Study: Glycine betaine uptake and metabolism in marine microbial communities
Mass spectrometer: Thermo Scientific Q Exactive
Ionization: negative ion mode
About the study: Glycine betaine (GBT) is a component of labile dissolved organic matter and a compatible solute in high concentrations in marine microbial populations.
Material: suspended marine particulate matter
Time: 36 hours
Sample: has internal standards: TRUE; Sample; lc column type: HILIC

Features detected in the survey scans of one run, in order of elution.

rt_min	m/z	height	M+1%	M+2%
20.65	146.0714	2.1e5	-	-
20.65	172.0622	2.0e5	-	-
20.65	191.0568	2.0e5	-	-
20.65	146.0351	1.9e5	-	-
20.65	178.0615	1.7e5	-	-
20.65	123.0189	1.7e5	-	-
20.65	205.0727	1.7e5	-	-
20.65	96.0556	1.4e5	-	-
20.65	188.0571	1.4e5	-	-
20.65	127.0501	9.7e4	-	-
20.67	123.0553	4.5e5	-	-
20.67	112.9981	1.3e5	-	-
20.67	199.1695	1.0e5	-	-
20.69	90.0085	4.8e5	-	-
20.69	144.0558	2.8e5	-	-
20.69	152.0457	2.6e5	-	-
20.69	135.0554	1.6e5	-	-
20.69	123.9010	1.6e5	-	-
20.69	201.0777	1.5e5	-	-
20.69	196.0623	1.2e5	-	-
20.69	100.0029	9.8e4	-	-
20.70	259.9196	2.6e5	-	-
20.70	247.9120	2.6e5	-	-
20.70	222.9146	2.3e5	-	-
20.70	342.8790	1.8e5	-	-
20.70	102.0548	1.4e5	-	-
20.70	321.9008	9.9e4	-	-
20.72	61.0367	1.5e5	-	-
20.72	297.8858	1.4e5	-	-
20.72	110.0430	1.2e5	-	-
20.72	346.3887	1.0e5	-	-
20.73	174.0665	1.7e5	-	-
20.73	120.0192	1.7e5	-	-
20.73	216.0888	1.5e5	-	-
20.73	108.0385	1.3e5	-	-
20.73	141.0005	1.3e5	-	-
20.73	138.0187	1.1e5	-	-
20.75	309.8934	1.5e5	-	-
20.77	239.9232	2.4e5	-	-
20.77	113.0345	1.4e5	-	-
20.77	395.8614	1.3e5	-	-
20.77	120.9713	8.8e4	-	-
20.78	66.0085	3.5e5	-	-
20.78	61.0270	3.3e5	-	-
20.78	289.8973	1.8e5	-	-
20.78	112.9845	1.4e5	-	-
20.78	346.8768	9.6e4	-	-
20.80	171.1383	9.1e4	-	-
20.81	378.8736	2.2e5	-	-
20.81	65.9972	1.9e5	-	-
20.81	362.8754	1.8e5	-	-
20.81	403.8500	1.2e5	-	-
20.83	143.1067	2.0e5	-	-
20.83	386.8622	1.5e5	-	-
20.83	370.8924	1.2e5	-	-
20.83	80.9156	1.0e5	-	-
20.86	415.8578	1.6e5	-	-
20.86	165.0186	1.3e5	-	-
20.86	129.0910	1.2e5	-	-
20.88	60.9730	1.5e5	-	-
20.89	61.0036	3.3e5	-	-
20.89	60.9669	2.7e5	-	-
20.89	448.8439	1.8e5	-	-
20.89	98.9656	1.4e5	-	-
20.89	354.8875	1.1e5	-	-
20.91	60.9795	3.7e5	-	-
20.91	364.8732	2.3e5	-	-
20.91	61.0168	2.3e5	-	-
20.91	325.8918	2.2e5	-	-
20.91	147.0667	1.8e5	-	-
20.91	280.8979	1.8e5	-	-
20.91	101.0345	1.3e5	-	-
20.91	260.4204	8.1e4	-	-
20.94	484.8382	1.3e5	-	-
20.94	512.8208	1.1e5	-	-
20.95	300.8943	2.9e5	-	-
20.95	268.9249	2.2e5	-	-
20.95	91.0209	1.9e5	-	-
20.95	88.0028	1.5e5	-	-
20.95	481.8302	1.3e5	-	-
20.95	524.8305	1.3e5	-	-
20.97	365.8839	1.9e5	-	-
20.99	492.8262	1.8e5	-	-
21.00	389.8711	2.7e5	-	-
21.00	352.8945	2.4e5	-	-
21.00	114.9351	1.6e5	-	-
21.03	534.8110	1.3e5	-	-
21.05	333.8803	2.4e5	-	-
21.05	434.8428	1.3e5	-	-
21.05	120.9713	7.3e4	-	-
21.06	353.8766	2.8e5	-	-
21.06	394.8507	1.8e5	-	-
21.08	344.8772	2.2e5	-	-
21.08	286.9225	2.1e5	-	-
21.08	397.8593	2.0e5	-	-
21.08	215.0739	1.8e5	-	-
21.08	367.8821	1.5e5	-	-
21.08	174.0666	1.4e5	-	-
21.08	107.0370	1.2e5	-	-
21.08	515.8294	1.0e5	-	-
21.08	504.8348	1.0e5	-	-
21.10	400.8683	4.4e5	-	-
21.10	144.9745	3.3e5	-	-
21.10	213.0728	1.7e5	-	-
21.10	61.0106	1.5e5	-	-
21.10	105.9348	1.3e5	-	-
21.10	110.0236	9.5e4	-	-
21.11	228.9317	6.2e5	-	-
21.11	227.9652	2.3e5	-	-
21.11	120.0192	1.6e5	-	-
21.11	146.0351	1.6e5	-	-
21.11	216.0888	1.5e5	-	-
21.11	61.0368	1.5e5	-	-
21.11	210.0782	1.3e5	-	-
21.11	191.0570	1.3e5	-	-
21.11	501.8256	1.1e5	-	-
21.11	135.0554	1.1e5	-	-
21.13	336.8889	4.3e5	-	-
21.13	250.9205	3.4e5	-	-
21.13	61.0170	3.3e5	-	-
21.13	60.9666	2.1e5	-	-
21.13	364.8733	1.8e5	-	-
21.14	334.8965	3.9e5	-	-
21.14	188.9388	3.5e5	-	-
21.14	451.8525	1.4e5	-	-
21.14	96.0556	1.0e5	-	-
21.16	173.0824	1.6e5	-	-
21.16	184.0622	1.3e5	-	-
21.17	156.9423	3.6e5	-	-
21.17	262.9075	2.1e5	-	-
21.17	311.8916	2.0e5	-	-
21.17	442.8530	1.9e5	-	-
21.17	415.8578	1.0e5	-	-
21.19	418.8664	3.2e5	-	-
21.19	409.8674	2.4e5	-	-
21.19	459.8405	1.7e5	-	-
21.19	450.8418	1.1e5	-	-
21.21	172.0622	1.4e5	-	-
21.21	185.0824	1.1e5	-	-
21.22	439.8443	1.9e5	-	-
21.24	283.9066	2.1e5	-	-
21.24	72.9919	1.1e5	-	-
21.24	545.8086	1.1e5	-	-
21.25	398.8699	2.1e5	-	-
21.25	98.0347	1.2e5	-	-
21.27	157.1226	3.2e5	-	-
21.27	500.8154	1.3e5	-	-
21.27	85.0283	1.0e5	-	-
21.28	294.9037	4.3e5	-	-
21.28	166.9567	4.0e5	-	-
21.28	345.8879	2.7e5	-	-
21.28	184.9673	1.6e5	-	-
21.28	112.9845	1.3e5	-	-
21.30	61.0167	2.9e5	-	-
21.30	227.9692	2.2e5	-	-
21.30	60.9579	1.8e5	-	-
21.30	431.8557	1.5e5	-	-
21.30	89.0232	1.3e5	-	-
21.32	80.0106	5.9e5	-	-
21.32	312.9020	3.7e5	-	-
21.32	101.0344	1.3e5	-	-
21.32	322.9000	9.2e4	-	-
21.33	501.8264	2.0e5	-	-
21.33	534.8123	1.6e5	-	-
21.33	442.8531	1.5e5	-	-
21.33	129.0911	1.3e5	-	-
21.35	484.8376	1.7e5	-	-
21.36	140.9646	5.3e5	-	-
21.36	60.9567	3.0e5	-	-
21.36	292.9057	3.0e5	-	-
21.36	406.8583	2.0e5	-	-
21.36	346.8869	1.4e5	-	-
21.38	356.8852	2.9e5	-	-
21.38	61.0054	2.9e5	-	-
21.38	60.9795	2.4e5	-	-
21.38	362.8755	1.4e5	-	-
21.39	61.0271	3.4e5	-	-
21.39	459.8406	1.6e5	-	-
21.39	395.8613	1.4e5	-	-
21.39	417.8551	1.3e5	-	-
21.41	227.9652	1.9e5	-	-
21.41	374.8832	1.2e5	-	-
21.43	328.8792	1.8e5	-	-
21.43	325.8916	1.4e5	-	-
21.43	367.8824	1.3e5	-	-
21.43	171.1382	1.2e5	-	-
21.43	492.8274	1.0e5	-	-
21.44	60.9667	2.7e5	-	-
21.44	440.8595	2.1e5	-	-
21.46	291.8955	2.3e5	-	-
21.46	347.8861	1.8e5	-	-
21.46	439.8447	1.4e5	-	-
21.46	129.0547	1.2e5	-	-
21.47	506.8321	7.9e4	-	-
21.50	120.9713	1.1e5	-	-
21.54	137.0540	3.5e5	-	-
21.55	123.0383	4.6e5	-	-
21.55	141.0660	4.1e5	-	-
21.55	173.0825	2.8e5	-	-
